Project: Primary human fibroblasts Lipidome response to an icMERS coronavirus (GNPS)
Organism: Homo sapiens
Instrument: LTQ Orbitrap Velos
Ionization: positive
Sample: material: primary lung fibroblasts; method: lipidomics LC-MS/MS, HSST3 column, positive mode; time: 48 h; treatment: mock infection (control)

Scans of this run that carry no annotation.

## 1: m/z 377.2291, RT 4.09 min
197.0736 (15%)
227.1259 (13%)
251.2072 (13%)
317.2689 (16%)
329.1971 (19%)
342.2179 (16%)
345.1438 (100%)
359.2514 (49%)
360.3123 (14%)
368.7080 (42%)

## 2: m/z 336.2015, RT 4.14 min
115.0311 (27%)
123.0649 (42%)
169.0764 (13%)
201.1472 (15%)
242.9984 (16%)
251.1248 (18%)
261.0775 (18%)
301.1002 (48%)
318.2130 (34%)
319.1842 (100%)

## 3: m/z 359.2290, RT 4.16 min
123.0413 (87%)
137.0569 (47%)
143.1175 (100%)
179.0674 (13%)
197.0777 (60%)
211.0932 (71%)
255.1195 (16%)
271.1135 (41%)
271.1499 (12%)
285.1302 (32%)

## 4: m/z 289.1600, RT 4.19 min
102.0909 (8%)
113.0599 (6%)
156.1374 (8%)
157.1401 (8%)
184.1690 (20%)
188.1665 (6%)
202.1791 (13%)
257.1353 (11%)
271.1671 (11%)
289.1597 (100%)

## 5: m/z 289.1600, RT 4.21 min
138.1128 (15%)
156.1877 (17%)
184.2327 (25%)
231.1261 (16%)
243.2183 (16%)
247.1635 (15%)
254.2872 (34%)
257.0758 (23%)
271.1453 (100%)
272.1170 (98%)

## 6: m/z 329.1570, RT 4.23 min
123.0231 (10%)
137.0541 (29%)
181.0898 (20%)
183.0688 (28%)
195.0891 (15%)
197.0652 (26%)
237.1362 (5%)
239.0949 (8%)
255.1486 (100%)
311.2365 (6%)

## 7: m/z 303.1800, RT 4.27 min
155.1786 (8%)
172.2184 (11%)
229.2259 (9%)
239.2163 (8%)
243.2056 (11%)
257.2474 (10%)
268.1681 (9%)
271.1317 (100%)
285.1285 (38%)
286.1908 (14%)

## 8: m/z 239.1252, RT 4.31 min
163.1122 (100%)
209.1026 (19%)
221.1840 (15%)

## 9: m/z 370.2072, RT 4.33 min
89.0728 (5%)
133.0420 (6%)
177.0907 (15%)
221.1447 (5%)
265.1415 (22%)
352.4090 (4%)
353.2281 (100%)

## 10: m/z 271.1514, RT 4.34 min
156.1378 (6%)
163.0722 (95%)
165.0878 (14%)
195.0981 (100%)
271.1494 (12%)

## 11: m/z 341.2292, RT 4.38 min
195.1647 (37%)
209.1458 (6%)
267.1616 (4%)
271.1491 (100%)
271.7919 (8%)
277.2588 (12%)
309.2448 (7%)

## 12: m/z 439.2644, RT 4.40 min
220.1110 (78%)
307.1731 (20%)
325.0661 (21%)
351.2870 (24%)
375.1939 (36%)
379.2095 (51%)
381.2564 (55%)
407.2670 (34%)
421.3728 (68%)
439.2630 (100%)

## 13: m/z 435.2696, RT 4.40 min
98.9839 (100%)
123.0414 (17%)
137.0563 (9%)
139.0725 (7%)
181.0816 (7%)
195.0972 (8%)
197.0773 (14%)
213.1096 (9%)
255.1195 (15%)
329.1541 (8%)

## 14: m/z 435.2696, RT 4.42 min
187.1508 (55%)
320.9944 (29%)
322.9552 (61%)
324.9365 (27%)
361.1949 (30%)
377.1929 (42%)
403.3233 (25%)
417.3768 (100%)
418.1816 (26%)
426.6917 (81%)

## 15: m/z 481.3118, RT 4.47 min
123.0525 (16%)
157.0718 (40%)
353.2523 (21%)
368.3688 (16%)
369.2196 (82%)
387.2827 (100%)
405.2322 (100%)
423.3159 (46%)
463.4491 (78%)
472.8936 (75%)

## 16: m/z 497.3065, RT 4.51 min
195.0638 (12%)
239.0558 (5%)
271.1690 (35%)
315.1928 (10%)
421.2372 (6%)
433.2404 (9%)
439.3517 (6%)
465.2598 (100%)
479.3672 (8%)
488.2265 (9%)

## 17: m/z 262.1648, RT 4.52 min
99.0910 (10%)
111.0958 (10%)
127.0124 (26%)
139.1128 (9%)
185.0345 (17%)
188.1884 (11%)
217.0372 (38%)
227.0706 (99%)
244.1013 (45%)
245.0927 (100%)

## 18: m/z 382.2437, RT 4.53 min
97.0643 (40%)
123.0803 (52%)
123.1163 (40%)
138.0912 (43%)
140.1426 (64%)
204.1220 (100%)
205.1258 (94%)
308.1625 (44%)
354.3695 (52%)
364.2078 (44%)

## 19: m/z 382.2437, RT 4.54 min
97.0969 (10%)
141.1057 (15%)
165.1005 (9%)
294.1629 (11%)
308.1859 (11%)
322.2905 (10%)
347.2601 (18%)
350.2539 (29%)
364.2813 (100%)
365.1985 (61%)

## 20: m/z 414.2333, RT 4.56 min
133.0673 (11%)
177.1228 (6%)
221.1446 (14%)
265.1841 (7%)
309.1815 (16%)
353.3567 (4%)
396.3563 (10%)
397.2928 (100%)

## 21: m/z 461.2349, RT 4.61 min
123.0413 (24%)
137.0569 (25%)
181.0830 (38%)
195.0985 (50%)
255.1196 (97%)
269.1351 (38%)
313.1614 (18%)
329.1566 (31%)
387.1993 (27%)
461.2338 (100%)

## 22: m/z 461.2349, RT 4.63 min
181.1051 (18%)
195.0383 (42%)
237.0868 (16%)
253.1087 (17%)
255.0959 (100%)
269.1158 (47%)
313.1329 (28%)
329.1405 (48%)
387.1883 (89%)
401.1544 (13%)

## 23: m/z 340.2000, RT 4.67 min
250.2638 (10%)
266.2738 (8%)
280.1689 (15%)
282.1863 (15%)
295.1895 (8%)
304.2571 (15%)
308.1762 (30%)
322.1970 (100%)
323.2429 (44%)
325.2779 (9%)

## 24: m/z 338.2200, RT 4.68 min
115.0425 (42%)
123.1534 (30%)
250.2716 (24%)
254.2804 (15%)
278.2861 (12%)
280.3226 (22%)
292.2513 (12%)
306.1939 (23%)
320.2912 (100%)
321.2346 (60%)

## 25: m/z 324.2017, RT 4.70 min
140.1426 (22%)
165.0873 (19%)
235.1655 (14%)
253.1769 (53%)
254.1794 (23%)
277.1900 (69%)
293.1326 (18%)
306.1691 (56%)
306.2021 (26%)
306.2530 (100%)

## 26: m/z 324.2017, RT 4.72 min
253.1950 (15%)
254.2667 (7%)
265.3020 (7%)
266.1791 (8%)
267.2400 (8%)
277.3199 (10%)
292.2181 (11%)
305.3518 (10%)
306.2362 (100%)
307.1976 (27%)

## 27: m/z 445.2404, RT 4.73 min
137.0340 (11%)
181.0782 (32%)
195.0503 (66%)
237.1327 (11%)
239.1276 (12%)
253.1391 (64%)
311.2043 (34%)
313.1708 (43%)
371.2322 (100%)
429.0799 (36%)

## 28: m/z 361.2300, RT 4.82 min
123.0412 (57%)
137.0569 (51%)
139.0727 (39%)
155.0672 (74%)
197.0776 (84%)
211.0931 (41%)
213.1092 (48%)
229.1037 (33%)
255.1194 (100%)
269.1354 (36%)

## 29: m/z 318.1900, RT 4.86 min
99.0438 (6%)
102.0911 (100%)
103.0944 (42%)
104.0947 (8%)
115.0387 (4%)
123.1166 (29%)
124.1197 (22%)
125.1228 (5%)
184.1687 (4%)

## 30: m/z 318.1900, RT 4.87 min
99.0277 (12%)
102.0763 (65%)
103.0692 (30%)
123.1488 (13%)
124.1162 (12%)
157.0317 (27%)
185.1707 (12%)
283.1389 (25%)
300.2483 (21%)
301.1870 (100%)

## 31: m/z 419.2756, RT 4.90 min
123.0413 (68%)
137.0570 (49%)
181.0829 (37%)
195.0983 (49%)
197.0777 (77%)
213.1091 (73%)
227.1248 (40%)
255.1195 (100%)
287.1437 (33%)
329.1564 (39%)

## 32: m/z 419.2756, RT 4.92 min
197.0926 (39%)
213.0895 (51%)
255.1140 (69%)
269.1563 (42%)
271.1718 (53%)
287.2208 (46%)
327.1960 (31%)
345.1842 (100%)
387.3003 (34%)
401.2834 (72%)

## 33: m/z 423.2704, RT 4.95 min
329.2440 (22%)
335.2530 (9%)
347.1993 (100%)
349.3774 (9%)
363.2293 (19%)
365.2997 (62%)
391.3098 (9%)
405.2983 (50%)
406.3795 (14%)
414.9141 (9%)

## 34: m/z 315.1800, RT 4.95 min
163.0722 (100%)
177.0877 (15%)
207.0981 (13%)
209.1136 (10%)
239.1243 (44%)

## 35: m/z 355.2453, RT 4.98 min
165.1144 (5%)
195.0985 (52%)
241.1408 (100%)
241.7422 (4%)
277.1765 (14%)
285.1475 (79%)
309.2647 (6%)
323.2087 (6%)
337.2286 (8%)

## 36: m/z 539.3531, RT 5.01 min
123.0146 (15%)
181.0372 (25%)
215.0213 (63%)
427.2477 (13%)
445.2195 (70%)
463.2503 (100%)
481.2805 (32%)
506.1450 (26%)
521.4408 (23%)
522.2120 (68%)

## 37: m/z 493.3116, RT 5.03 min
213.1096 (22%)
345.1287 (24%)
399.3669 (27%)
417.3071 (46%)
419.2573 (43%)
433.3189 (26%)
435.3129 (92%)
459.3879 (22%)
461.2848 (36%)
475.3095 (100%)

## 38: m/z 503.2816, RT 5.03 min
181.0830 (22%)
195.0985 (45%)
239.1247 (21%)
253.1404 (54%)
297.1664 (18%)
311.1820 (54%)
369.2239 (18%)
371.2033 (25%)
429.2444 (34%)
503.2813 (100%)

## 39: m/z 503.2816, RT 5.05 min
181.0537 (16%)
195.0782 (55%)
239.2000 (16%)
253.1292 (71%)
297.1874 (17%)
311.2020 (79%)
369.2725 (49%)
371.2413 (50%)
383.2930 (14%)
429.2596 (100%)

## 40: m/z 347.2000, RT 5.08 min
102.0916 (32%)
113.0595 (53%)
123.0802 (52%)
219.1384 (29%)
243.1328 (70%)
275.1581 (100%)
287.1629 (42%)
289.1428 (46%)
289.1798 (36%)
319.2209 (30%)

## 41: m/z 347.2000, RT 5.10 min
270.2151 (13%)
275.1536 (12%)
287.2166 (17%)
289.1429 (21%)
301.1577 (13%)
312.2260 (11%)
315.1107 (40%)
319.2249 (18%)
329.2187 (100%)
330.2717 (52%)

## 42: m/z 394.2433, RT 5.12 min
123.0835 (7%)
209.1245 (19%)
343.2422 (4%)
358.9831 (8%)
362.1283 (5%)
363.2321 (7%)
364.3291 (6%)
376.2663 (35%)
377.2043 (100%)
394.2428 (10%)

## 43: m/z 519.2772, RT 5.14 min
181.0965 (17%)
195.0801 (40%)
253.1384 (47%)
255.1300 (52%)
311.1871 (23%)
313.2079 (50%)
327.1958 (44%)
371.1970 (25%)
387.2160 (52%)
445.2943 (100%)

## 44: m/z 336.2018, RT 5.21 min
97.1249 (9%)
99.1318 (10%)
113.0616 (8%)
115.0321 (7%)
123.1454 (9%)
300.3483 (7%)
301.1815 (22%)
304.2429 (6%)
318.2336 (100%)
319.2421 (24%)

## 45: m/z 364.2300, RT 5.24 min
97.0801 (14%)
112.9973 (26%)
123.0455 (20%)
171.1562 (15%)
290.2368 (20%)
329.2654 (35%)
332.2628 (15%)
346.2426 (100%)
347.1690 (81%)
364.2340 (27%)

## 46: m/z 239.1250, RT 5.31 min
163.0389 (100%)
179.1230 (7%)
181.0598 (7%)
203.1414 (8%)
207.0453 (5%)
209.1122 (25%)
221.0985 (31%)

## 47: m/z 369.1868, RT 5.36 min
165.0480 (27%)
195.0926 (20%)
209.0883 (22%)
237.0890 (21%)
255.1558 (75%)
295.1566 (39%)
299.1451 (100%)
309.1131 (25%)
337.1953 (17%)
351.2483 (28%)

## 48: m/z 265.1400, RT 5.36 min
123.0801 (6%)
137.0594 (7%)
137.0957 (8%)
149.0593 (100%)
207.1372 (5%)
219.1373 (34%)
233.1503 (7%)
247.1322 (35%)
247.1680 (7%)
265.1412 (32%)

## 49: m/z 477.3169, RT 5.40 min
255.1183 (59%)
269.1156 (46%)
271.1114 (45%)
285.2366 (43%)
329.1865 (61%)
401.3633 (60%)
403.2553 (100%)
445.2823 (73%)
459.3689 (92%)
460.3287 (54%)

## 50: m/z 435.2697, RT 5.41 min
98.9839 (100%)
139.0719 (12%)
143.1175 (60%)
151.0723 (13%)
195.0965 (8%)
208.9509 (9%)
210.9489 (18%)
221.1504 (39%)
233.1496 (34%)
293.1822 (22%)

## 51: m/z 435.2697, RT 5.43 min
221.2089 (19%)
253.2204 (19%)
265.2500 (37%)
281.2093 (26%)
320.8867 (20%)
322.9146 (49%)
377.3199 (36%)
403.2595 (70%)
417.3051 (100%)
418.2628 (23%)

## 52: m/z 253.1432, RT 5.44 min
123.0860 (6%)
151.0826 (5%)
183.0885 (49%)
193.1616 (6%)
195.1418 (13%)
207.1602 (7%)
217.1812 (9%)
221.1755 (12%)
235.1435 (100%)
235.7863 (8%)

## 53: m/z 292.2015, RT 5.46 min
209.1301 (69%)
218.2213 (15%)
221.1503 (20%)
222.1480 (10%)
232.2070 (13%)
256.1825 (9%)
260.1638 (11%)
273.2184 (17%)
274.1827 (100%)
275.1228 (36%)

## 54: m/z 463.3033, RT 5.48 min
171.1820 (17%)
255.2283 (15%)
369.3571 (20%)
387.2266 (24%)
403.3097 (22%)
405.2788 (66%)
431.3894 (32%)
433.3159 (25%)
445.3667 (74%)
446.2145 (100%)

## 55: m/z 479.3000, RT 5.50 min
385.3239 (28%)
403.2245 (76%)
405.2385 (20%)
419.3191 (33%)
421.3234 (81%)
447.3165 (36%)
460.3755 (31%)
461.3156 (100%)
462.3685 (38%)
470.9281 (16%)

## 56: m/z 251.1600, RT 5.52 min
123.0729 (28%)
151.0819 (29%)
187.1361 (9%)
191.1017 (17%)
193.0949 (10%)
195.1047 (8%)
205.1486 (12%)
209.1209 (28%)
215.1188 (16%)
233.1448 (100%)

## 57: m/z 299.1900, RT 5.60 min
169.1240 (9%)
171.1713 (7%)
198.1825 (6%)
211.0509 (14%)
225.1127 (6%)
253.1841 (36%)
263.1941 (23%)
265.2719 (6%)
267.2038 (18%)
281.2077 (100%)

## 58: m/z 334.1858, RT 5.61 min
97.0501 (16%)
101.0645 (19%)
113.0414 (11%)
115.0301 (15%)
149.1097 (13%)
169.0296 (16%)
171.1217 (19%)
299.1669 (24%)
316.2419 (100%)
317.1800 (91%)

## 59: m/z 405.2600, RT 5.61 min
91.0539 (67%)
109.0647 (47%)
116.0801 (36%)
123.0801 (100%)
140.1422 (82%)
179.1083 (38%)
211.0919 (47%)
243.8107 (38%)
255.1110 (34%)
292.1986 (50%)

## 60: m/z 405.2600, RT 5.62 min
285.0067 (11%)
292.2084 (29%)
345.2487 (16%)
347.1936 (35%)
359.1979 (18%)
360.1834 (33%)
361.3343 (11%)
373.1589 (20%)
387.2445 (100%)
388.2417 (36%)

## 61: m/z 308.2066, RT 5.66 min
164.1338 (7%)
180.1070 (7%)
234.2506 (6%)
248.2443 (10%)
250.1289 (11%)
262.2841 (8%)
272.2390 (5%)
276.1461 (7%)
290.2698 (100%)
291.2216 (27%)

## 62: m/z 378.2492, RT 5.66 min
97.0646 (84%)
99.0439 (84%)
107.0850 (30%)
111.0803 (66%)
113.0593 (100%)
115.0752 (33%)
123.0802 (62%)
125.0953 (30%)
303.1977 (64%)
360.2204 (55%)

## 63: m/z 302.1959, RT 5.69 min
97.0211 (11%)
102.1401 (8%)
167.0499 (9%)
226.9921 (9%)
246.0946 (8%)
267.1369 (27%)
270.2041 (8%)
275.1426 (9%)
284.1742 (29%)
285.1187 (100%)

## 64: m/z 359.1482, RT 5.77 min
91.0791 (19%)
97.0511 (10%)
127.0351 (21%)
145.0331 (16%)
231.1062 (8%)
249.0913 (33%)
251.1261 (100%)
267.1225 (53%)
283.1958 (10%)
341.1929 (49%)

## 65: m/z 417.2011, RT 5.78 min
255.1113 (24%)
315.1672 (47%)
329.1565 (65%)
343.1829 (22%)
359.1957 (21%)
382.2856 (21%)
385.2867 (31%)
398.3377 (28%)
399.2478 (100%)
400.2360 (52%)

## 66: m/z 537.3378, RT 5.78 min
149.0444 (70%)
167.0549 (18%)
281.0503 (55%)
282.0506 (56%)
299.0609 (88%)
300.0609 (100%)
345.9749 (25%)
360.0278 (17%)
415.0355 (17%)
416.0357 (68%)

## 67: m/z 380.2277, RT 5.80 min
119.0852 (10%)
140.1433 (5%)
334.2112 (16%)
335.2143 (100%)
362.2200 (6%)

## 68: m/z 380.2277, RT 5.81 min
293.2776 (6%)
320.3384 (7%)
321.2612 (10%)
334.2454 (13%)
335.2504 (100%)
344.2829 (8%)
345.2857 (9%)
348.2480 (10%)
362.2692 (58%)
363.3125 (17%)

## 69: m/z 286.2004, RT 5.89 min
170.1016 (12%)
188.1190 (12%)
191.2278 (8%)
225.0445 (7%)
239.2873 (6%)
240.1817 (15%)
251.1632 (18%)
254.2005 (5%)
268.2106 (41%)
269.1837 (100%)

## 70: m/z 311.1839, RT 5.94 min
123.0709 (10%)
185.2052 (12%)
195.1981 (10%)
223.2000 (21%)
237.1609 (11%)
251.1724 (18%)
253.1864 (22%)
275.2444 (22%)
279.1797 (18%)
293.2112 (100%)

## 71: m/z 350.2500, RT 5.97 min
250.1182 (10%)
266.2343 (17%)
287.2432 (12%)
290.1473 (9%)
292.1941 (100%)
314.2630 (8%)
315.1729 (10%)
318.2430 (15%)
332.2235 (74%)
333.2267 (34%)

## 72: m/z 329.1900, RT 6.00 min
123.0522 (37%)
213.0925 (18%)
241.2188 (25%)
253.0336 (30%)
255.1523 (46%)
269.2476 (36%)
271.2949 (19%)
297.2190 (100%)
311.2123 (90%)
312.2736 (24%)

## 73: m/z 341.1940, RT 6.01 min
213.0910 (8%)
225.2396 (8%)
279.2201 (9%)
282.2300 (8%)
296.2235 (7%)
297.2660 (14%)
307.3173 (20%)
310.2399 (27%)
324.3058 (58%)
325.1914 (100%)

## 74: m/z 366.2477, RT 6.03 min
101.0598 (6%)
164.1068 (6%)
236.1021 (7%)
251.1023 (7%)
295.1867 (7%)
296.1898 (21%)
320.1955 (12%)
321.1990 (100%)
334.1746 (6%)
348.2162 (15%)

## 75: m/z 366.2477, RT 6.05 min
292.2833 (8%)
293.2608 (10%)
295.2780 (10%)
296.2353 (7%)
306.2201 (13%)
320.2270 (16%)
321.2583 (100%)
334.2049 (21%)
348.2748 (92%)
349.2815 (22%)

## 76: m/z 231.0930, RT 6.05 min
149.0593 (2%)
171.0563 (1%)
175.0748 (2%)
175.1113 (2%)
189.0904 (1%)
189.1268 (1%)
203.0695 (2%)
203.1061 (3%)
203.1425 (1%)
231.0923 (100%)

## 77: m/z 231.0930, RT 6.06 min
171.0926 (12%)
173.1219 (19%)
175.1327 (50%)
185.0753 (27%)
187.0964 (13%)
189.0461 (53%)
199.1537 (30%)
203.0916 (86%)
213.1105 (100%)
214.1551 (48%)

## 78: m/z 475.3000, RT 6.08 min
255.1482 (26%)
269.1362 (37%)
285.2648 (26%)
375.3376 (37%)
387.2507 (52%)
401.2919 (35%)
417.2041 (59%)
443.3246 (49%)
457.3833 (100%)
458.3027 (54%)

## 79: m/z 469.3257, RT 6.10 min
168.0920 (100%)
337.2323 (6%)
395.2764 (5%)
409.2921 (9%)
437.2727 (5%)
451.3237 (11%)
460.7434 (13%)

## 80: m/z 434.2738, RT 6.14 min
320.9765 (17%)
322.9974 (22%)
333.2371 (18%)
374.3371 (16%)
376.2879 (23%)
399.2693 (58%)
402.3371 (21%)
404.3102 (17%)
416.3210 (100%)
417.2678 (70%)

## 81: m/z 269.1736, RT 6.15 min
95.0854 (19%)
109.1010 (30%)
123.0802 (17%)
123.1166 (22%)
163.1477 (24%)
165.1635 (25%)
209.1530 (100%)
233.1529 (30%)
251.1635 (27%)
269.1705 (53%)

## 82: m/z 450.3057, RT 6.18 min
391.3374 (25%)
392.3049 (100%)
399.3828 (11%)
415.3661 (14%)
418.3552 (12%)
432.4161 (49%)
433.2717 (26%)
441.2171 (18%)
441.8961 (8%)
450.3119 (27%)

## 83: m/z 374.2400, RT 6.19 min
290.1552 (11%)
291.2102 (48%)
300.2560 (13%)
311.3302 (21%)
314.2250 (14%)
329.2804 (11%)
339.2479 (20%)
342.3523 (12%)
356.3163 (64%)
357.2869 (100%)

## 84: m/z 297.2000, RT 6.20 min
102.0912 (36%)
112.0390 (8%)
195.1106 (9%)
196.0962 (100%)
219.1564 (4%)
233.1505 (6%)
253.1904 (40%)
265.1761 (8%)
279.1569 (4%)

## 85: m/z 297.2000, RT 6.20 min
102.0905 (8%)
195.1837 (7%)
196.1295 (100%)
237.2029 (4%)
253.1994 (22%)
261.2632 (4%)
265.1881 (25%)
279.2267 (28%)

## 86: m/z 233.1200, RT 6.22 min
111.0439 (5%)
149.0594 (13%)
151.0724 (6%)
187.1113 (100%)
205.1216 (10%)
215.1061 (53%)
233.1163 (59%)

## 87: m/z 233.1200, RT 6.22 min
175.0522 (4%)
187.1071 (100%)
189.0621 (6%)
191.1021 (5%)
205.0783 (8%)
215.0631 (49%)

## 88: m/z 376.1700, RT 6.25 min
91.0541 (100%)
99.0439 (24%)
113.0591 (18%)
129.0542 (30%)
147.0647 (70%)
191.1049 (40%)
209.1156 (22%)
275.1740 (24%)
358.2095 (22%)
359.2314 (87%)

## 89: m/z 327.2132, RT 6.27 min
169.1948 (7%)
239.2397 (10%)
251.0080 (14%)
253.1461 (7%)
267.1778 (17%)
281.2723 (7%)
291.2777 (6%)
295.1978 (100%)
309.2135 (56%)
310.1930 (8%)

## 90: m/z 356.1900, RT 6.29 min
258.2708 (18%)
295.2670 (7%)
296.3309 (15%)
297.3362 (7%)
298.3209 (9%)
321.2660 (24%)
324.2281 (16%)
337.2676 (10%)
338.2704 (84%)
339.2346 (100%)

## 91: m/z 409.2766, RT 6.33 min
260.1510 (34%)
261.1544 (72%)
277.1395 (18%)
292.1990 (43%)
293.2041 (58%)
333.2355 (26%)
335.1816 (17%)
349.1969 (20%)
361.2320 (21%)
362.2382 (100%)

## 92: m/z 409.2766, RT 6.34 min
292.2282 (40%)
293.2283 (33%)
332.2583 (9%)
333.2705 (12%)
349.2540 (5%)
361.2672 (6%)
377.2224 (4%)
391.3220 (15%)
392.2943 (100%)
409.2780 (8%)

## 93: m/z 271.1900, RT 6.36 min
113.0776 (18%)
171.1896 (14%)
195.1191 (15%)
197.2035 (8%)
211.2112 (8%)
225.1638 (26%)
229.2405 (12%)
235.2079 (24%)
253.1815 (100%)
254.1749 (64%)

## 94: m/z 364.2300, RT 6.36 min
280.1642 (5%)
292.2009 (17%)
346.2476 (100%)

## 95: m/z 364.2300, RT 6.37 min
292.1974 (13%)
306.1621 (5%)
346.2324 (100%)
347.1725 (11%)

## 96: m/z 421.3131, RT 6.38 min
319.2574 (19%)
334.2868 (49%)
361.2336 (38%)
363.3690 (24%)
376.3218 (27%)
385.3713 (14%)
386.3408 (51%)
389.2545 (23%)
403.2625 (100%)
404.2765 (38%)

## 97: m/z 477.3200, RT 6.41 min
348.8440 (16%)
392.8073 (25%)
413.3116 (36%)
419.3491 (47%)
436.8141 (90%)
445.3445 (72%)
447.3046 (100%)
459.3506 (35%)
460.3922 (20%)
461.3651 (16%)

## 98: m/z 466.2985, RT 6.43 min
392.3204 (11%)
393.3620 (15%)
408.3987 (59%)
419.3800 (47%)
430.3254 (12%)
431.3760 (12%)
434.3499 (16%)
447.5382 (10%)
448.3550 (100%)
449.2011 (69%)

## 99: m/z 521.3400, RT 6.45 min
181.0149 (32%)
215.0500 (77%)
427.2052 (34%)
436.8658 (31%)
445.2472 (98%)
463.2743 (97%)
480.8124 (100%)
489.3234 (42%)
503.2845 (45%)
504.3545 (25%)

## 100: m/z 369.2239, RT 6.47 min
177.0746 (30%)
181.1612 (20%)
237.1203 (42%)
295.1715 (69%)
305.2846 (31%)
309.2249 (57%)
311.2455 (25%)
337.2210 (71%)
351.2612 (100%)
352.2581 (53%)

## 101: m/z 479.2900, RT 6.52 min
350.6732 (24%)
391.3212 (45%)
392.3248 (100%)
403.3878 (14%)
415.3741 (23%)
419.3760 (16%)
421.3590 (33%)
438.7912 (55%)
447.2292 (49%)
461.3675 (39%)

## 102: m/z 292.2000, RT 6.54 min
209.1696 (31%)
217.1503 (6%)
232.1586 (11%)
233.2514 (7%)
234.2362 (12%)
246.2758 (9%)
256.2931 (13%)
260.1758 (21%)
274.2248 (100%)
275.1439 (26%)

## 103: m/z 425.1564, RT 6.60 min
293.1983 (5%)
351.3022 (6%)
354.2917 (9%)
365.2852 (9%)
367.3072 (5%)
379.3272 (5%)
390.2645 (10%)
407.3618 (16%)
408.2994 (100%)
409.0448 (5%)

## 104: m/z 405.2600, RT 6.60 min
109.1013 (5%)
123.0801 (9%)
140.1439 (5%)
149.0594 (7%)
271.1512 (5%)
360.1221 (24%)
360.2268 (42%)
363.2966 (5%)
373.2318 (7%)
388.1176 (100%)

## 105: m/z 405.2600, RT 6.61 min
329.2675 (8%)
335.2398 (5%)
345.1900 (11%)
347.2866 (17%)
359.2575 (6%)
360.2635 (43%)
373.2089 (18%)
386.3117 (9%)
387.3051 (69%)
388.1995 (100%)

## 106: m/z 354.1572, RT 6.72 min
222.1586 (13%)
241.2546 (17%)
280.2403 (8%)
293.2258 (8%)
294.2361 (7%)
296.2676 (16%)
322.3278 (12%)
335.3349 (20%)
336.2769 (100%)
337.2166 (20%)

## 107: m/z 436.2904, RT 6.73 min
292.1026 (9%)
372.2595 (9%)
373.3203 (49%)
376.3593 (9%)
378.2754 (59%)
391.3560 (14%)
401.2904 (14%)
404.2467 (12%)
418.2858 (100%)
419.2686 (40%)

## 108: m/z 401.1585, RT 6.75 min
119.0430 (5%)
265.1122 (100%)
356.1435 (4%)
383.1875 (78%)

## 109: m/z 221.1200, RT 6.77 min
99.0440 (100%)
149.0594 (31%)
175.1114 (10%)
203.1064 (11%)
221.1172 (54%)

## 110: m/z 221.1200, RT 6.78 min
99.0599 (100%)
149.0703 (13%)
163.1443 (7%)
175.1322 (6%)
179.1617 (4%)
203.1529 (35%)

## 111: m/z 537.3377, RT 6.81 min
149.0444 (73%)
167.0549 (22%)
281.0503 (55%)
282.0506 (56%)
299.0609 (89%)
300.0613 (100%)
345.9751 (23%)
360.0279 (19%)
415.0352 (19%)
416.0358 (72%)

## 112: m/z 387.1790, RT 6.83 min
105.0254 (100%)
119.0330 (8%)
126.9824 (19%)
144.9681 (5%)
233.0645 (8%)
245.1478 (6%)
263.0604 (24%)
265.1080 (15%)
281.0736 (74%)
369.2050 (16%)

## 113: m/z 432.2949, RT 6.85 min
281.0962 (4%)
369.1794 (6%)
387.2248 (100%)
414.3563 (13%)
415.3145 (23%)

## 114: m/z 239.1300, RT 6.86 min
133.0250 (6%)
163.0392 (40%)
179.0546 (8%)
181.0860 (11%)
193.0552 (13%)
203.1253 (18%)
211.1411 (10%)
220.1340 (12%)
221.1938 (100%)
222.1644 (8%)

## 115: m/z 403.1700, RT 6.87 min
266.1984 (7%)
267.1160 (19%)
283.1963 (7%)
329.1608 (10%)
343.2061 (8%)
345.2177 (7%)
371.1309 (11%)
384.3537 (12%)
385.2345 (100%)
386.2117 (28%)

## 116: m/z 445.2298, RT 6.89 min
255.2354 (12%)
295.2105 (75%)
296.2231 (35%)
329.2029 (19%)
357.2459 (13%)
385.3182 (11%)
387.3416 (14%)
413.3192 (11%)
427.3136 (23%)
429.1636 (100%)

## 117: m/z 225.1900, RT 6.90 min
126.0195 (4%)
138.1306 (5%)
155.0473 (100%)
179.0941 (4%)
189.0645 (5%)
193.0879 (7%)
207.0997 (40%)
208.1098 (66%)

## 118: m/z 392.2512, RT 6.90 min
163.0141 (4%)
233.1501 (9%)
292.2011 (24%)
293.2040 (70%)
323.2176 (25%)
337.0223 (96%)
348.2270 (100%)
